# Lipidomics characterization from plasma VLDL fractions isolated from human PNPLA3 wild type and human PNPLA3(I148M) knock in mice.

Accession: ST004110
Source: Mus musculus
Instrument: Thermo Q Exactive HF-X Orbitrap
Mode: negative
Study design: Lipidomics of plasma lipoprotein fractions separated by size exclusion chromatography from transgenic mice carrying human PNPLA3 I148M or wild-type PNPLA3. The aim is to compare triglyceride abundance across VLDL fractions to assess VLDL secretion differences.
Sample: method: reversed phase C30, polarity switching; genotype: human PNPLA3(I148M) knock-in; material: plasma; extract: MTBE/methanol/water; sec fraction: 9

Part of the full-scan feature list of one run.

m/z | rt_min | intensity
741.5506 | 12.67 | 7.2e4
301.5250 | 12.69 | 7.6e4
339.9046 | 12.70 | 1.3e5
649.5535 | 12.72 | 1.1e5
507.2076 | 12.73 | 6.5e4
514.9216 | 12.73 | 5.0e4
562.8745 | 12.75 | 2.1e5
314.9094 | 12.75 | 1.9e5
224.9936 | 12.75 | 1.4e5
726.6448 | 12.75 | 1.0e5
235.9194 | 12.75 | 7.8e4
237.0757 | 12.76 | 8.1e4
610.8425 | 12.76 | 7.1e4
249.2142 | 12.78 | 1.1e5
582.8818 | 12.78 | 8.7e4
396.8916 | 12.78 | 6.2e4
225.8971 | 12.80 | 2.1e5
304.9144 | 12.80 | 7.4e4
803.5652 | 12.80 | 7.2e4
500.9071 | 12.82 | 8.3e4
239.9029 | 12.82 | 7.1e4
301.5248 | 12.83 | 6.7e4
411.3848 | 12.83 | 6.7e4
814.6008 | 12.83 | 6.4e4
403.0932 | 12.83 | 6.3e4
455.1514 | 12.83 | 5.3e4
802.5616 | 12.85 | 1.7e5
467.4476 | 12.85 | 9.0e4
483.4434 | 12.85 | 6.2e4
414.9855 | 12.85 | 5.4e4
202.9180 | 12.86 | 8.9e4
325.1845 | 12.86 | 8.5e4
652.8293 | 12.88 | 9.6e4
586.8383 | 12.88 | 5.9e4
232.9321 | 12.89 | 1.0e5
357.1160 | 12.91 | 9.2e4
248.8271 | 12.91 | 8.9e4
719.5878 | 12.91 | 7.5e4
602.8534 | 12.91 | 6.7e4
481.4637 | 12.91 | 6.4e4
311.1694 | 12.92 | 8.5e4
259.9360 | 12.92 | 7.0e4
355.0876 | 12.92 | 5.9e4
840.9461 | 12.94 | 8.9e4
249.0098 | 12.95 | 1.4e5
304.9143 | 12.97 | 6.9e4
311.0478 | 13.00 | 7.6e4
200.9191 | 13.00 | 7.3e4
212.9649 | 13.01 | 6.6e4
393.9435 | 13.01 | 5.5e4
378.9189 | 13.02 | 2.0e5
249.1169 | 13.05 | 1.0e5
756.9459 | 13.05 | 7.0e4
397.3692 | 13.07 | 7.8e4
249.9638 | 13.08 | 1.1e5
838.9482 | 13.08 | 7.7e4
299.0980 | 13.11 | 1.9e5
656.8233 | 13.11 | 1.4e5
287.0986 | 13.11 | 1.2e5
317.0969 | 13.11 | 1.0e5
290.1196 | 13.11 | 9.6e4
315.0820 | 13.11 | 8.1e4
638.8133 | 13.11 | 7.4e4
634.8816 | 13.11 | 6.6e4
468.9421 | 13.13 | 1.9e5
484.9552 | 13.13 | 1.3e5
552.9428 | 13.13 | 1.2e5
287.0696 | 13.13 | 1.2e5
472.9364 | 13.13 | 1.1e5
414.1250 | 13.13 | 1.0e5
616.8706 | 13.13 | 9.9e4
610.8431 | 13.13 | 8.8e4
690.9562 | 13.13 | 8.5e4
538.8614 | 13.14 | 1.9e5
608.8466 | 13.14 | 1.8e5
688.9587 | 13.14 | 1.3e5
455.1520 | 13.14 | 1.2e5
355.0876 | 13.14 | 1.2e5
331.1131 | 13.14 | 9.9e4
540.9241 | 13.14 | 9.8e4
602.8545 | 13.14 | 9.5e4
486.9526 | 13.14 | 9.3e4
556.8717 | 13.14 | 8.3e4
542.8553 | 13.14 | 7.8e4
534.8673 | 13.14 | 6.4e4
550.8804 | 13.16 | 1.7e5
787.5774 | 13.16 | 1.5e5
814.6010 | 13.16 | 1.5e5
1001.5683 | 13.16 | 1.4e5
534.9320 | 13.16 | 1.2e5
253.1448 | 13.16 | 1.1e5
927.5648 | 13.16 | 1.0e5
777.6363 | 13.16 | 9.3e4
427.1564 | 13.16 | 8.5e4
230.0415 | 13.16 | 7.7e4
548.8832 | 13.16 | 7.4e4
216.1177 | 13.16 | 7.0e4
490.8592 | 13.16 | 6.5e4
795.5934 | 13.16 | 6.1e4
485.1621 | 13.16 | 5.9e4
600.9204 | 13.16 | 4.9e4
737.5830 | 13.17 | 1.9e5
369.1032 | 13.17 | 1.7e5
466.9452 | 13.17 | 1.2e5
582.9093 | 13.17 | 1.1e5
492.8566 | 13.17 | 1.0e5
457.1672 | 13.17 | 1.0e5
514.9218 | 13.17 | 9.2e4
995.5506 | 13.17 | 8.3e4
772.9589 | 13.17 | 7.8e4
218.0781 | 13.17 | 7.5e4
209.1543 | 13.17 | 7.1e4
508.8941 | 13.17 | 6.5e4
383.1186 | 13.17 | 4.8e4
554.8743 | 13.19 | 1.7e5
880.6181 | 13.19 | 1.5e5
568.8933 | 13.19 | 1.4e5
550.9455 | 13.19 | 1.4e5
507.2079 | 13.19 | 1.3e5
208.0726 | 13.19 | 1.3e5
249.1182 | 13.19 | 1.1e5
642.8076 | 13.19 | 9.9e4
586.8387 | 13.19 | 9.9e4
460.8921 | 13.19 | 8.8e4
344.0911 | 13.19 | 8.4e4
458.8950 | 13.19 | 8.3e4
844.9495 | 13.19 | 8.3e4
527.4672 | 13.19 | 7.6e4
230.0976 | 13.19 | 6.3e4
572.8224 | 13.19 | 6.2e4
536.9297 | 13.20 | 2.0e5
536.8646 | 13.20 | 1.6e5
482.9579 | 13.20 | 1.5e5
267.0682 | 13.20 | 1.4e5
224.9926 | 13.20 | 1.2e5
386.1300 | 13.20 | 1.2e5
472.9115 | 13.20 | 1.0e5
499.4360 | 13.20 | 1.0e5
640.8104 | 13.20 | 9.8e4
652.8293 | 13.20 | 9.8e4
726.6463 | 13.20 | 9.7e4
801.6179 | 13.20 | 9.4e4
284.9428 | 13.20 | 7.4e4
789.5758 | 13.20 | 7.2e4
294.9540 | 13.20 | 7.1e4
480.9598 | 13.20 | 6.8e4
1002.5735 | 13.20 | 6.6e4
668.8421 | 13.20 | 4.5e4
330.1121 | 13.22 | 2.1e5
624.8593 | 13.22 | 1.2e5
396.8917 | 13.22 | 1.2e5
247.7944 | 13.22 | 9.6e4
571.8940 | 13.22 | 6.5e4
632.8832 | 13.22 | 5.7e4
272.0506 | 13.23 | 1.8e5
540.8583 | 13.23 | 1.7e5
367.1352 | 13.23 | 1.6e5
212.9790 | 13.23 | 1.6e5
443.1516 | 13.23 | 1.6e5
248.9373 | 13.23 | 1.4e5
793.6303 | 13.23 | 1.3e5
300.0816 | 13.23 | 1.1e5
500.9069 | 13.23 | 1.1e5
280.0900 | 13.23 | 1.1e5
770.9619 | 13.23 | 1.0e5
576.8825 | 13.23 | 8.8e4
554.9392 | 13.23 | 8.7e4
634.8816 | 13.23 | 7.6e4
522.9104 | 13.23 | 7.0e4
341.1085 | 13.23 | 6.8e4
538.9269 | 13.25 | 1.5e5
425.4007 | 13.25 | 1.2e5
249.9639 | 13.26 | 1.6e5
413.0907 | 13.26 | 1.2e5
588.8359 | 13.26 | 9.4e4
456.8982 | 13.26 | 9.1e4
590.8980 | 13.26 | 8.0e4
346.9976 | 13.26 | 6.5e4
203.0600 | 13.26 | 6.3e4
470.9134 | 13.26 | 5.9e4
372.1272 | 13.28 | 8.4e4
411.3855 | 13.28 | 7.8e4
353.9549 | 13.28 | 7.5e4
299.9191 | 13.31 | 1.7e5
232.9321 | 13.31 | 1.3e5
285.9093 | 13.31 | 9.9e4
301.5261 | 13.31 | 6.9e4
228.9829 | 13.32 | 4.6e4
325.1845 | 13.34 | 8.1e4
701.5858 | 13.35 | 7.8e4
212.9648 | 13.35 | 6.9e4
249.1194 | 13.37 | 8.6e4
481.4641 | 13.37 | 6.3e4
249.9640 | 13.40 | 1.2e5
616.8711 | 13.40 | 6.4e4
735.5825 | 13.41 | 6.9e4
710.6516 | 13.41 | 5.5e4
219.0984 | 13.43 | 6.7e4
202.9179 | 13.43 | 6.3e4
576.8829 | 13.43 | 5.2e4
